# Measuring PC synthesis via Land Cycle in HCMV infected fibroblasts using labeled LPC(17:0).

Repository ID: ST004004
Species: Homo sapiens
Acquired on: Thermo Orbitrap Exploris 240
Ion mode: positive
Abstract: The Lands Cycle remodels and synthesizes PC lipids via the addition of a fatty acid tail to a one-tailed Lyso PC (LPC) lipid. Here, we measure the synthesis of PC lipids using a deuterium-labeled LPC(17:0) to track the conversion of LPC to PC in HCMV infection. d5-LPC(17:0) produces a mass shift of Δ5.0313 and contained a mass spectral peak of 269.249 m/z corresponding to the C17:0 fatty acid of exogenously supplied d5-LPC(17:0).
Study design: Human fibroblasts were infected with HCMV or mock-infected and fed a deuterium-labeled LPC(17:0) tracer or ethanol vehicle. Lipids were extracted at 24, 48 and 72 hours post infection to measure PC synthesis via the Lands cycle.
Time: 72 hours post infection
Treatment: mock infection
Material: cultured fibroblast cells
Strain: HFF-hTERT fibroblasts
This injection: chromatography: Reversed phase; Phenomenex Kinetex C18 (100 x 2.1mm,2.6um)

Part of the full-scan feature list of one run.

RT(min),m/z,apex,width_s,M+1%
5.74,439.3568,8.5e4,4,-
5.74,379.2990,7.7e4,4,-
5.74,813.5997,5.0e4,3,-
5.75,883.7178,5.5e5,5,46
5.75,423.3233,4.9e5,5,26
5.75,617.4663,6.4e4,6,-
5.75,502.4617,6.0e4,4,-
5.77,395.3501,5.5e4,9,-
5.78,240.2686,1.6e5,8,-
5.78,336.3260,1.1e5,7,-
5.78,719.6292,5.3e4,12,55
5.79,674.5044,1.4e5,6,56
5.79,551.3919,6.0e4,3,-
5.81,941.7598,3.2e5,5,43
5.81,325.3100,5.5e4,4,-
5.81,383.3158,5.5e4,3,-
5.81,379.3183,5.1e4,4,-
5.82,748.5480,3.4e5,8,47
5.82,417.2741,7.7e4,7,-
5.82,540.5348,6.2e4,13,47
5.82,418.3679,4.9e4,9,-
5.84,441.3339,1.6e5,5,30
5.84,383.3308,1.2e5,10,28
5.85,999.8015,1.9e5,5,60
5.85,500.4051,7.4e4,4,81
5.88,490.3890,3.4e5,11,34
5.88,261.1484,1.8e5,6,-
5.88,326.3417,8.2e4,5,-
5.88,436.3427,5.4e4,27,-
5.89,429.2400,3.8e5,6,25
5.89,435.3216,3.7e5,8,21
5.89,464.3734,3.5e5,10,29
5.89,798.5868,3.2e5,5,53
5.89,537.1913,1.1e5,3,-
5.89,266.2842,8.0e4,11,-
5.89,1169.7149,7.9e4,3,70
5.89,700.2518,6.2e4,45,-
5.89,465.3550,5.7e4,18,-
5.90,737.6243,9.8e4,4,-
5.90,542.4261,9.7e4,24,-
5.90,783.5733,8.9e4,4,-
5.90,497.3816,8.4e4,48,-
5.90,1057.8439,6.9e4,5,88
5.90,509.5040,6.0e4,5,-
5.90,440.3582,6.0e4,68,-
5.90,241.1798,5.6e4,5,-
5.90,422.3264,5.3e4,8,-
5.90,440.3021,5.1e4,21,-
5.92,393.2975,4.0e5,5,26
5.92,401.3413,2.2e5,6,34
5.92,259.1903,2.0e5,4,-
5.92,458.4202,1.3e5,5,31
5.92,536.1653,1.0e5,9,-
5.92,430.3890,8.9e4,5,-
5.92,720.5168,6.2e4,7,-
5.92,397.2916,5.3e4,30,-
5.92,819.5582,5.0e4,4,-
5.93,367.3181,6.1e5,4,25
5.93,345.3362,3.0e5,3,22
5.93,777.2317,1.1e5,5,53
5.93,425.3235,7.7e4,5,-
5.93,474.3787,6.3e4,25,-
5.93,757.5943,5.8e4,3,-
5.93,353.3202,5.1e4,3,-
5.94,776.2311,1.3e5,6,-
5.94,571.3966,1.2e5,4,43
5.94,414.4305,1.1e5,4,-
5.94,814.6029,9.8e4,5,38
5.96,1175.7015,3.9e5,4,75
5.96,795.6659,2.5e5,5,40
5.96,1197.6831,1.1e5,3,-
5.96,350.3416,5.5e4,3,-
5.96,746.5326,5.1e4,35,-
5.96,474.4515,5.1e4,5,-
5.97,762.5636,5.6e5,7,38
5.97,775.5669,6.3e4,12,-
5.97,760.6073,6.2e4,5,52
5.99,1019.7705,1.3e5,3,50
5.99,752.5146,8.1e4,3,-
5.99,510.3895,7.1e4,3,-
5.99,781.6105,6.8e4,12,49
6.00,853.7074,4.2e5,5,46
6.00,489.3127,3.4e5,16,39
6.00,962.6762,1.3e5,6,73
6.00,429.0887,9.6e4,7,-
6.00,359.0283,5.6e4,3,-
6.00,836.6807,5.3e4,3,-
6.01,967.6314,1.5e5,5,65
6.01,387.3470,1.4e5,4,-
6.01,431.2898,8.9e4,5,-
6.01,996.6454,7.2e4,4,-
6.03,409.3288,2.9e5,4,-
6.03,369.3363,1.9e5,4,-
6.03,254.2842,1.3e5,13,-
6.03,459.2005,9.9e4,5,-
6.03,323.2256,9.6e4,5,-
6.03,329.2428,8.0e4,7,-
6.04,439.4621,4.8e5,5,32
6.04,321.3151,4.4e5,5,28
6.04,675.6756,3.5e5,4,53
6.04,975.7440,1.4e5,4,89
6.04,303.3046,1.4e5,5,30
6.04,750.5997,9.4e4,6,54
6.04,546.4880,9.0e4,16,-
6.04,429.3727,9.0e4,4,-
6.04,376.2977,8.6e4,4,-
6.04,750.5642,8.4e4,9,49
6.04,391.2132,7.3e4,7,-
6.04,593.5977,6.9e4,6,50
6.04,489.4153,6.9e4,58,-
6.04,527.1879,6.5e4,6,-
6.04,425.4466,5.7e4,6,-
6.05,911.7489,4.2e5,5,47
6.05,1155.7350,1.4e5,3,66
6.05,1177.7165,1.0e5,4,-
6.05,383.2833,9.8e4,7,-
6.05,760.5479,8.2e4,30,67
6.05,606.4490,7.7e4,10,-
6.05,621.6290,7.7e4,4,39
6.05,296.2947,6.3e4,7,-
6.05,576.4175,5.4e4,12,-
6.05,807.5159,5.3e4,5,-
6.05,405.2999,5.2e4,17,-
6.07,640.5507,2.6e5,5,38
6.07,616.4627,1.6e5,7,30
6.07,590.4333,1.1e5,10,-
6.07,824.5425,1.1e5,7,64
6.07,878.7794,1.1e5,4,47
6.07,829.4978,9.2e4,6,68
6.07,469.2196,7.4e4,74,-
6.07,385.3465,7.2e4,6,-
6.07,772.5478,6.9e4,11,58
6.07,367.3361,5.9e4,3,-
6.07,792.5741,5.4e4,10,-
6.07,426.3424,5.2e4,8,-
6.08,579.4018,4.9e5,6,40
6.08,585.4834,1.9e5,5,32
6.08,736.5483,6.8e4,23,-
6.08,425.3389,6.4e4,5,-
6.08,523.2993,6.3e4,4,-
6.10,1167.7349,6.1e5,4,62
6.10,931.7175,3.1e5,4,68
6.10,1189.7171,3.0e5,4,69
6.10,541.4461,1.6e5,7,43
6.10,631.4152,1.0e5,6,44
6.10,953.7038,9.4e4,7,85
6.10,749.5513,9.1e4,6,-
6.10,1211.6987,8.8e4,4,-
6.10,1103.8665,8.6e4,4,-
6.10,621.3866,7.1e4,6,-
6.10,1022.6612,7.0e4,4,-
6.10,377.1959,6.8e4,14,-
6.10,673.5272,6.4e4,7,-
6.10,797.6056,5.7e4,7,-
6.11,425.3625,5.0e5,7,24
6.11,776.5793,3.6e5,8,44
6.11,969.7911,2.6e5,5,41
6.11,674.5042,1.3e5,7,33
6.11,776.5428,8.2e4,7,-
6.11,485.3996,5.2e4,3,-
6.12,769.4981,2.5e5,6,59
6.12,747.5164,1.1e5,4,-
6.14,366.3730,4.1e5,16,31
6.14,764.5428,2.0e5,6,34
6.14,790.5949,1.6e5,9,46
6.14,719.5693,1.3e5,5,41
6.14,791.4799,1.1e5,6,73
6.14,371.1013,7.8e4,7,-
6.14,381.3341,6.7e4,3,-
6.14,433.2501,4.9e4,16,-
6.15,795.6262,9.6e4,9,49
6.15,1027.8329,8.5e4,6,84
6.15,812.5412,5.9e4,16,-
6.16,887.6918,3.6e5,3,44
6.16,934.6388,1.9e5,6,59
6.16,746.5689,5.0e4,30,-
6.18,1227.7569,1.7e5,4,64
6.18,1249.7392,1.4e5,4,66
6.19,1169.7507,3.0e5,4,52
6.19,1191.7329,2.1e5,4,84
6.21,838.5581,2.8e5,7,50
6.21,843.5134,2.1e5,7,49
6.21,850.2498,1.4e5,4,60
6.21,865.4956,1.1e5,5,60
6.21,757.4983,8.4e4,5,56
6.21,547.5198,7.9e4,2,39
6.21,599.4281,5.4e4,4,-
6.22,821.5316,9.8e4,7,49
6.22,226.2529,9.8e4,4,-
6.22,676.4908,7.9e4,12,-
6.22,385.2738,6.2e4,12,-
6.22,342.2718,5.8e4,12,-
6.23,441.2975,4.4e5,17,26
6.23,420.3189,2.8e5,19,-
6.23,843.6655,2.7e5,4,57
6.23,521.4393,1.9e5,16,-
6.23,774.5637,1.1e5,34,55
6.23,679.5979,8.5e4,7,63
6.23,711.5698,6.3e4,3,-
6.23,425.4103,5.7e4,3,-
6.25,1181.7505,1.3e5,4,80
6.25,1040.6719,1.3e5,4,57
6.25,795.5142,1.3e5,7,40
6.25,790.5587,1.2e5,12,56
6.25,1203.7332,9.5e4,4,81
6.25,1062.6537,6.1e4,4,-
6.25,504.4166,5.2e4,13,-
6.25,773.5319,5.0e4,7,-
6.26,507.3656,3.8e5,14,32
6.26,341.2685,2.3e5,14,-
6.26,506.4204,1.2e5,18,-
6.26,1036.6769,7.9e4,3,53
6.26,817.4960,6.1e4,10,62
6.26,807.5150,5.7e4,9,49
6.27,339.2893,2.7e5,6,22
6.27,325.2736,1.6e5,10,25
6.27,664.5357,6.4e4,4,-
6.29,520.4360,5.9e5,16,-
6.29,783.5139,5.4e5,6,53
6.29,778.5586,3.7e5,6,52
6.29,761.5321,2.7e5,5,42
6.29,805.4957,2.6e5,6,46
6.29,721.5850,1.0e5,7,59
6.29,831.5134,9.8e4,9,47
6.29,826.5586,9.7e4,7,48
6.29,399.3469,7.4e4,4,-
6.29,738.6087,7.4e4,4,55
6.29,873.4824,6.7e4,5,52
6.29,716.2286,4.9e4,5,-
6.30,857.5138,1.7e5,7,46
6.30,852.5585,1.6e5,6,52
6.30,421.3288,9.6e4,4,-
6.30,1047.8014,8.9e4,3,-
6.30,835.5324,8.3e4,7,61
6.30,717.5537,8.1e4,7,31
6.30,664.4912,7.3e4,8,45
6.30,743.5216,7.1e4,7,-
6.30,800.5793,7.0e4,25,-
6.30,879.4952,6.9e4,8,48
6.30,387.2637,5.2e4,6,-
6.32,799.6398,2.1e5,4,48
6.32,575.5032,1.3e5,10,51
6.32,876.5585,1.0e5,7,65
6.32,804.6110,7.3e4,8,-
6.32,599.5033,6.5e4,7,-
6.32,888.5579,5.4e4,11,79
6.32,581.4540,5.3e4,6,-
6.33,881.5141,1.1e5,7,58
6.34,503.4136,3.2e5,14,-
6.34,1090.6665,1.2e5,4,59
6.34,544.4573,8.8e4,14,-
6.34,1072.6562,7.2e4,4,-
6.34,313.2737,7.0e4,6,-
6.34,573.4917,6.6e4,15,-
6.34,1050.6728,6.4e4,4,-
6.34,1114.6463,5.6e4,3,-
6.34,850.6152,5.2e4,7,-
6.36,771.5139,3.7e5,5,53
6.36,766.5587,2.2e5,4,39
6.36,749.5320,1.5e5,5,69
6.36,793.4959,1.4e5,5,44
6.36,1241.7726,1.3e5,3,67
6.36,1263.7546,1.2e5,4,68
6.36,1183.7666,9.0e4,4,-
6.36,1205.7481,5.7e4,5,-
6.36,793.6106,5.1e4,15,-
6.36,789.5823,5.1e4,24,-
6.37,721.6448,2.6e5,11,47
6.37,395.3496,1.4e5,4,-
6.37,1003.7755,9.5e4,3,51
6.37,373.3675,6.0e4,3,-
6.38,697.5251,2.0e5,7,37
6.38,563.5032,1.6e5,6,25
6.38,845.5137,1.3e5,6,52
6.38,864.5584,1.2e5,4,51
6.38,840.5585,1.0e5,5,-
6.38,869.5139,9.0e4,5,71
6.38,816.5745,8.7e4,9,49
6.38,488.3945,8.6e4,3,-
6.38,823.5322,6.4e4,7,44
6.38,867.4956,5.4e4,4,-
6.38,455.3134,5.2e4,19,-
6.40,809.5296,9.4e4,7,65
6.40,804.5745,9.0e4,7,63
6.40,876.6311,7.8e4,7,53
6.40,929.5109,7.6e4,7,48
6.40,604.5410,4.9e4,4,-
6.41,902.5738,2.7e5,5,48
6.41,907.5294,1.7e5,6,58
6.41,755.6137,1.6e5,4,36
6.41,691.5101,1.2e5,16,24
6.41,625.5189,1.1e5,5,44
6.41,885.5479,6.4e4,6,87
6.42,433.3312,1.1e5,17,-
6.44,819.5114,2.7e5,5,57
6.44,421.3652,9.3e4,5,-
6.44,552.1603,8.0e4,5,39
6.44,759.5141,7.5e4,3,-
6.44,534.4517,7.2e4,16,43
6.44,788.5793,6.4e4,26,-
6.45,792.5743,4.9e5,5,52
6.45,339.2893,4.0e5,6,21
6.45,775.5477,3.1e5,5,49
6.45,959.7493,1.5e5,4,64
6.45,437.3602,1.1e5,4,-
6.45,757.5373,1.1e5,8,52
6.45,887.4983,7.7e4,5,46
6.45,397.3677,6.4e4,4,-
6.45,415.3782,6.2e4,3,-
6.47,866.5742,3.2e5,9,55
6.47,690.5066,3.0e5,13,-
6.47,702.5064,2.0e5,16,44
6.47,849.5474,1.6e5,8,51
6.47,893.5113,1.0e5,8,79
6.47,876.5596,4.9e4,6,-
6.48,1026.6923,4.1e5,4,65
6.48,871.5295,3.3e5,7,51
6.48,1048.6741,3.1e5,4,56
6.48,589.5190,2.8e5,10,40
6.48,568.4570,2.5e5,5,40
6.48,755.5950,6.0e4,11,-
6.49,723.5407,2.0e5,10,43
6.49,914.5739,1.5e5,5,63
6.49,801.5522,1.3e5,3,49
6.49,919.5307,9.7e4,3,67
6.49,1265.7704,7.0e4,3,78
6.49,1243.7887,6.4e4,3,82
6.49,707.5380,6.3e4,13,-
6.49,637.5187,6.2e4,3,-
6.51,862.6238,3.5e5,4,56
6.51,884.6059,2.3e5,5,56
6.51,895.6051,1.9e5,5,59
6.51,240.2685,1.7e5,4,-
6.51,900.5611,1.4e5,5,58
6.51,711.5876,9.2e4,3,-
6.51,985.4985,7.8e4,7,90
6.51,869.6625,5.5e4,7,-
6.51,738.5637,5.3e4,8,53
6.52,678.5064,5.4e5,10,42
6.52,917.5110,4.9e5,5,53
6.52,463.3782,1.7e5,7,40
6.52,924.2683,1.1e5,4,68
6.52,445.3676,1.1e5,5,-
6.52,618.5502,9.8e4,5,-
6.52,594.1607,8.4e4,3,-
6.52,974.6681,8.0e4,4,58
6.52,683.5377,7.5e4,11,57
6.52,695.5380,7.1e4,14,-
6.52,662.4987,5.3e4,6,-
6.53,785.5295,5.3e5,5,53
6.53,327.2892,1.8e5,4,-
6.53,807.5113,1.7e5,5,63
6.53,1104.6819,9.8e4,3,-
6.53,640.5872,7.2e4,7,-
6.53,409.1622,5.4e4,62,-
6.53,225.1962,5.0e4,7,-
6.55,780.5742,3.2e5,4,48
6.55,763.5476,2.2e5,5,51
6.55,915.7226,2.0e5,4,-
6.55,699.5406,1.0e5,8,45
6.55,745.5376,7.9e4,6,-
6.55,634.4803,6.2e4,12,-
6.55,641.5905,5.2e4,6,-
6.56,883.6052,1.9e5,4,-
6.56,818.5897,1.3e5,6,51
6.56,606.5504,1.2e5,4,-
6.56,823.5451,1.1e5,6,-
6.56,962.6683,1.0e5,4,-
6.56,738.6236,9.1e4,6,-
6.56,760.5845,9.0e4,24,56
6.56,806.5533,8.0e4,14,37
6.56,830.5896,6.9e4,4,55
6.56,835.5449,6.2e4,5,-
6.56,801.5631,5.5e4,8,-
6.58,577.5188,5.5e5,5,43
6.58,859.5294,5.2e5,6,54
6.58,905.5111,5.2e5,5,43
6.58,854.5741,4.8e5,5,51
6.58,719.5693,4.0e5,7,40
6.58,837.5477,2.6e5,6,52
6.58,881.5114,2.2e5,5,46
6.58,888.5606,1.4e5,4,-
6.58,973.4990,1.3e5,3,32
6.58,548.5036,1.3e5,4,-
6.58,469.3651,1.1e5,4,-
6.58,718.5284,1.1e5,11,-
6.58,582.5505,8.3e4,4,-
6.58,890.6465,7.5e4,9,81
6.58,470.3687,6.1e4,5,-
6.59,916.5893,2.4e5,6,52
6.59,401.2793,2.2e5,7,30
6.59,711.5406,2.1e5,8,42
6.59,899.5635,5.8e4,3,-
6.59,943.5273,5.4e4,3,-
6.60,728.5219,4.3e5,16,42
6.60,921.5450,1.7e5,4,54
6.60,480.4178,1.2e5,4,-
6.60,378.3133,1.0e5,5,-
6.60,639.5343,7.4e4,5,58
6.62,738.5486,9.7e4,4,-
